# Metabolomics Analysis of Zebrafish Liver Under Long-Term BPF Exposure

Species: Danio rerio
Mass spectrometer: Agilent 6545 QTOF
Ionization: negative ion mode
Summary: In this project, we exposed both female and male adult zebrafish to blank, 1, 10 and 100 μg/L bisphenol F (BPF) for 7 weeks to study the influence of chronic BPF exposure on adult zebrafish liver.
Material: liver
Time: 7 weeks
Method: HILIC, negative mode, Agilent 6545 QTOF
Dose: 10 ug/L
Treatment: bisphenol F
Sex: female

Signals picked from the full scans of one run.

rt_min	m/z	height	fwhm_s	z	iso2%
4.81	187.0	4.3e2	8	-	-
4.81	81.0	3.3e2	33	-	-
4.84	232.9	3.7e2	9	-	-
4.86	288.9	3.4e2	12	-	-
4.88	165.0	4.3e2	12	-	-
4.91	140.1	4.1e2	32	-	-
4.91	312.9	4.0e2	9	-	-
4.91	258.1	3.7e2	7	-	-
4.91	136.9	3.5e2	7	-	-
4.91	402.1	3.5e2	5	-	-
4.93	248.1	4.5e2	7	-	-
4.93	92.9	4.2e2	8	-	-
4.93	133.0	4.1e2	5	-	-
4.93	330.9	4.0e2	8	-	-
4.94	293.2	4.3e2	44	-	-
4.94	292.1	3.2e2	6	-	-
5.03	163.0	3.1e2	6	-	-
5.06	85.0	3.7e2	7	-	-
5.06	239.0	3.2e2	4	-	-
5.08	101.1	2.5e2	10	-	-
5.09	292.1	3.8e2	7	-	-
5.11	312.0	4.5e2	4	-	-
5.16	89.0	4.3e2	20	-	-
5.17	215.1	4.2e2	32	-	-
5.17	336.9	3.0e2	9	-	-
5.21	85.0	3.5e2	11	-	-
5.21	229.1	2.7e2	9	-	-
5.22	272.9	2.8e2	11	-	-
5.24	175.0	3.0e2	19	-	-
5.26	237.1	4.0e2	46	-	-
5.27	287.1	4.5e2	6	-	-
5.27	169.1	4.1e2	24	-	-
5.29	101.0	3.9e2	75	-	-
5.29	322.1	3.4e2	4	-	-
5.32	357.1	3.5e2	6	-	-
5.34	269.0	2.5e2	6	-	-
5.36	101.1	3.9e2	16	-	-
5.39	335.0	4.4e2	7	-	-
5.39	360.1	3.8e2	6	-	-
5.42	191.1	3.9e2	5	-	-
5.44	560.9	3.5e2	52	-	-
5.46	189.0	3.0e2	8	-	-
5.46	105.9	2.7e2	14	-	-
5.47	154.0	3.8e2	11	-	-
5.51	87.0	4.2e2	65	-	-
5.52	371.1	3.2e2	6	-	-
5.52	966.0	2.3e2	10	-	-
5.54	214.1	2.6e2	5	-	-
5.56	402.0	3.9e2	12	-	-
5.56	145.1	3.6e2	12	-	-
5.56	303.0	3.4e2	12	-	-
5.57	75.0	2.9e2	6	-	-
5.59	97.0	4.1e2	9	-	-
5.59	153.0	3.2e2	6	-	-
5.61	123.9	3.5e2	22	-	-
5.61	225.0	3.0e2	5	-	-
5.64	85.0	3.5e2	18	-	-
5.66	571.2	3.6e2	7	-	-
5.69	85.0	4.0e2	13	-	-
5.74	215.1	4.4e2	23	-	-
5.74	173.1	4.0e2	5	-	-
5.77	201.0	4.0e2	18	-	-
5.79	190.0	3.2e2	9	-	-
5.80	368.1	4.2e2	12	-	-
5.80	117.0	3.7e2	16	-	-
5.80	245.1	3.6e2	8	-	-
5.82	360.0	3.8e2	12	-	-
5.82	293.2	3.7e2	16	-	-
5.82	105.9	3.4e2	24	-	-
5.82	229.0	3.0e2	8	-	-
5.84	349.2	4.5e2	13	-	-
5.85	353.1	4.5e2	13	-	-
5.85	189.0	3.4e2	6	-	-
5.87	111.0	4.3e2	10	-	-
5.89	242.1	4.4e2	17	-	-
5.89	345.1	3.4e2	5	-	-
5.90	107.0	4.5e2	16	-	-
5.92	157.1	4.0e2	36	-	-
5.94	199.0	4.2e2	4	-	-
5.95	101.1	3.0e2	7	-	-
6.02	97.0	3.3e2	14	-	-
6.05	630.1	2.5e2	4	-	-
6.07	360.0	3.4e2	5	-	-
6.09	505.1	4.4e2	6	-	-
6.09	123.9	3.2e2	14	-	-
6.12	999.1	4.3e2	10	-	-
6.12	111.9	3.3e2	4	-	-
6.24	108.0	3.4e2	5	-	-
6.27	121.0	2.8e2	18	-	-
6.32	404.1	4.0e2	7	-	-
6.32	193.0	3.5e2	5	-	-
6.34	271.0	4.2e2	5	-	-
6.34	263.1	3.4e2	4	-	-
6.34	103.0	3.1e2	8	-	-
6.35	116.9	4.5e2	8	-	-
6.37	105.9	3.5e2	28	-	-
6.37	560.9	3.3e2	23	-	-
6.38	97.0	3.4e2	26	-	-
6.40	292.1	2.7e2	5	-	-
6.42	167.0	3.3e2	8	-	-
